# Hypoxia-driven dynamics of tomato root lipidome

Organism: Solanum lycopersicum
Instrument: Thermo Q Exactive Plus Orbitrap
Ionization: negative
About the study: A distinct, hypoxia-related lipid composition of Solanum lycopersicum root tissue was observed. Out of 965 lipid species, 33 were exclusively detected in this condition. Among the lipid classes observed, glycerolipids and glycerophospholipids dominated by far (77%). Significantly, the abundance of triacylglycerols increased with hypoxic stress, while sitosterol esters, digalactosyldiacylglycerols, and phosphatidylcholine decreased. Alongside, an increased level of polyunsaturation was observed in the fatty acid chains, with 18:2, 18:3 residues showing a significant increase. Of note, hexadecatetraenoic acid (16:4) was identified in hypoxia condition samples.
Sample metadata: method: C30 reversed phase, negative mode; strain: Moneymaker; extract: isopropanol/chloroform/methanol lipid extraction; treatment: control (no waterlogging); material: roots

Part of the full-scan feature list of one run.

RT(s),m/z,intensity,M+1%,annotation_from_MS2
56,215.0048,1.2e6,-,
56,129.0545,1.1e6,-,
56,120.9264,1.0e6,-,
57,347.1630,1.4e6,-,
57,145.0397,1.1e6,-,
59,444.9459,1.8e7,6,
59,128.9584,9.9e6,-,
59,277.9082,2.4e6,-,
59,134.8741,2.2e6,-,
59,154.9178,1.7e6,-,
59,289.1215,1.1e6,-,
59,357.1924,1.0e6,-,
60,137.0233,2.7e7,7,
60,170.8324,1.6e7,-,
60,168.8354,1.1e7,-,
60,121.0282,8.3e6,9,
60,172.8293,8.2e6,11,
60,269.1397,6.2e6,15,C14H21O5-
60,325.0588,6.1e6,-,
60,369.1047,4.0e6,-,
60,180.8613,3.4e6,-,
60,173.0811,2.9e6,-,
60,187.0969,2.8e6,10,
60,178.8643,2.7e6,-,
60,188.8932,2.3e6,-,
60,190.8902,1.9e6,-,
60,164.9466,1.9e6,-,
60,291.0813,1.6e6,-,
60,371.1010,1.4e6,-,
60,187.0393,1.3e6,-,
60,433.2364,1.3e6,-,
60,144.9030,1.2e6,-,
60,205.0435,1.2e6,-,
60,248.0387,1.2e6,-,
60,176.8254,1.2e6,-,
60,229.1444,1.1e6,-,
60,182.8588,1.0e6,-,
60,266.9105,1.0e6,-,
60,146.8999,1.0e6,-,
62,315.1275,8.7e7,16,
62,333.1281,4.5e7,19,
62,163.0325,1.4e7,9,
62,198.9221,1.0e7,3,
62,201.1127,7.5e6,11,
62,219.0594,7.3e6,12,
62,250.0479,5.5e6,11,
62,154.9318,4.3e6,-,
62,145.0859,4.2e6,-,
62,305.0968,4.1e6,20,
62,394.1873,4.0e6,16,
62,202.9178,4.0e6,-,
62,365.1097,3.7e6,19,
62,263.0862,3.6e6,18,
62,131.0603,2.5e6,-,
62,316.9582,2.5e6,-,
62,185.0812,2.5e6,-,
62,345.1280,2.2e6,-,
62,225.0717,2.1e6,-,
62,162.0242,2.0e6,-,
62,443.2655,1.9e6,-,
62,131.0702,1.8e6,-,
62,481.2295,1.7e6,-,C21H37O12-
62,327.2179,1.7e6,-,
62,239.0873,1.6e6,-,
62,211.0972,1.6e6,-,
62,151.0390,1.6e6,-,
62,318.9550,1.5e6,-,
62,199.0970,1.4e6,-,
62,110.9416,1.2e6,-,
62,115.0195,1.2e6,-,
62,171.1017,1.2e6,-,
62,319.1124,1.2e6,-,
62,361.1233,1.1e6,-,
62,343.1123,1.1e6,-,
62,299.1501,1.1e6,-,
62,189.0570,1.1e6,-,
62,301.8430,1.0e6,-,
62,215.1286,9.7e5,-,
62,281.0458,9.6e5,-,
62,161.0254,9.5e5,-,
63,232.0436,5.0e7,13,
63,138.0185,9.6e6,7,
63,209.0386,4.7e6,10,
63,228.9842,3.2e6,-,
63,279.1274,3.0e6,-,
63,156.9288,2.5e6,15,
63,262.9590,1.9e6,-,
63,363.1388,1.2e6,-,
63,230.9813,1.1e6,-,
63,169.0861,1.0e6,-,
63,175.0968,1.0e6,-,
63,255.1240,9.2e5,-,
65,158.9745,3.7e7,4,
65,329.1332,2.8e7,19,
65,116.9272,9.5e6,-,
65,188.0281,4.8e6,9,
65,152.0343,2.8e6,-,
65,160.9345,2.2e6,-,
65,281.1430,1.4e6,-,
65,115.0751,1.2e6,-,
